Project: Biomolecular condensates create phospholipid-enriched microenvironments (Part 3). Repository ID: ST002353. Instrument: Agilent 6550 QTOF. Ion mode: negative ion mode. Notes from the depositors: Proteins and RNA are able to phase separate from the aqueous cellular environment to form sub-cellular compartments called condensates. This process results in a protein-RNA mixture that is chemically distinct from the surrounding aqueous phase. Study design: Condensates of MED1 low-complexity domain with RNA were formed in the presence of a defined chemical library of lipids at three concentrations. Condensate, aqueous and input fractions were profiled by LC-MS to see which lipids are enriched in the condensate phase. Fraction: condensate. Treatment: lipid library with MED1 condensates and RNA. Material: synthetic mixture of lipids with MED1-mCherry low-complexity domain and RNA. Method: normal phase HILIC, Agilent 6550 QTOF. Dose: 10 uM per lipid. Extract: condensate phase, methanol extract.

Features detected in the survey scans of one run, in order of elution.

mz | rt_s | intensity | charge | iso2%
206.018 | 543 | 9.1e3 | - | -
135.971 | 543 | 9.1e3 | - | -
196.984 | 543 | 8.9e3 | - | -
307.010 | 543 | 8.5e3 | - | -
287.008 | 543 | 8.1e3 | - | -
60.993 | 543 | 7.7e3 | - | -
242.111 | 543 | 7.4e3 | - | -
501.020 | 543 | 6.8e3 | - | -
229.044 | 544 | 2.9e4 | - | -
340.042 | 544 | 2.6e4 | - | -
118.993 | 544 | 2.0e4 | - | -
317.024 | 544 | 1.6e4 | - | -
176.998 | 544 | 1.6e4 | - | -
245.040 | 544 | 1.6e4 | - | -
294.983 | 544 | 1.3e4 | - | -
358.006 | 544 | 1.3e4 | - | -
352.054 | 544 | 1.3e4 | - | -
218.991 | 544 | 1.2e4 | - | -
319.017 | 544 | 1.2e4 | - | -
573.696 | 544 | 1.1e4 | - | -
431.087 | 544 | 1.1e4 | - | -
403.009 | 544 | 1.0e4 | - | -
196.031 | 544 | 1.0e4 | - | -
306.012 | 544 | 9.1e3 | - | -
387.014 | 544 | 9.0e3 | - | -
401.016 | 544 | 8.8e3 | - | -
188.057 | 544 | 8.4e3 | - | -
379.009 | 544 | 7.8e3 | - | -
282.016 | 544 | 7.6e3 | - | -
223.009 | 544 | 7.5e3 | - | -
188.982 | 545 | 4.0e4 | - | -
276.997 | 545 | 1.7e4 | - | -
367.012 | 545 | 1.4e4 | - | -
238.985 | 545 | 1.3e4 | - | -
92.996 | 545 | 1.2e4 | - | -
175.996 | 545 | 1.1e4 | - | -
409.003 | 545 | 1.1e4 | - | -
301.018 | 545 | 9.8e3 | - | -
101.061 | 545 | 9.3e3 | - | -
268.016 | 545 | 8.9e3 | - | -
172.071 | 545 | 8.2e3 | - | -
459.009 | 545 | 8.0e3 | - | -
325.018 | 545 | 8.0e3 | - | -
574.696 | 545 | 7.8e3 | - | -
289.261 | 545 | 7.6e3 | - | -
439.019 | 545 | 7.4e3 | - | -
191.038 | 545 | 7.4e3 | - | -
197.020 | 545 | 7.4e3 | - | -
427.006 | 545 | 7.4e3 | - | -
220.002 | 545 | 7.1e3 | - | -
305.063 | 545 | 6.7e3 | - | -
183.992 | 545 | 6.5e3 | - | -
523.015 | 545 | 6.5e3 | - | -
138.986 | 546 | 3.1e4 | - | -
170.992 | 546 | 2.4e4 | - | -
166.016 | 546 | 1.8e4 | - | -
210.006 | 546 | 1.8e4 | - | -
226.995 | 546 | 1.7e4 | - | -
112.937 | 546 | 1.7e4 | - | -
288.951 | 546 | 1.6e4 | - | -
306.963 | 546 | 1.5e4 | - | -
508.052 | 546 | 1.5e4 | 2 | -
285.004 | 546 | 1.3e4 | - | -
231.000 | 546 | 1.2e4 | - | -
237.001 | 546 | 1.1e4 | - | -
146.989 | 546 | 1.0e4 | - | -
363.006 | 546 | 1.0e4 | - | -
269.003 | 546 | 1.0e4 | - | -
416.022 | 546 | 8.9e3 | - | -
209.008 | 546 | 8.7e3 | - | -
397.011 | 546 | 8.1e3 | - | -
139.014 | 546 | 8.0e3 | - | -
537.022 | 546 | 7.7e3 | - | -
421.014 | 546 | 7.7e3 | - | -
115.004 | 546 | 7.7e3 | - | -
320.016 | 546 | 7.1e3 | - | -
279.016 | 546 | 7.0e3 | - | -
461.016 | 546 | 6.9e3 | - | -
471.014 | 546 | 6.7e3 | - | -
555.018 | 546 | 6.3e3 | - | -
161.021 | 547 | 2.6e4 | - | -
304.057 | 547 | 1.8e4 | - | -
359.002 | 547 | 1.7e4 | - | -
302.998 | 547 | 1.7e4 | - | -
708.085 | 547 | 1.5e4 | - | -
309.002 | 547 | 1.4e4 | - | -
881.416 | 547 | 1.1e4 | 2 | -
234.008 | 547 | 1.1e4 | - | -
301.023 | 547 | 1.0e4 | - | -
363.011 | 547 | 1.0e4 | - | -
370.058 | 547 | 9.8e3 | - | -
250.012 | 547 | 9.8e3 | - | -
1105.151 | 547 | 9.3e3 | 2 | -
469.013 | 547 | 9.2e3 | - | -
376.021 | 547 | 8.7e3 | - | -
709.073 | 547 | 8.3e3 | - | -
181.026 | 547 | 8.2e3 | - | -
284.942 | 547 | 8.0e3 | - | -
374.019 | 547 | 7.9e3 | - | -
491.013 | 547 | 7.7e3 | - | -
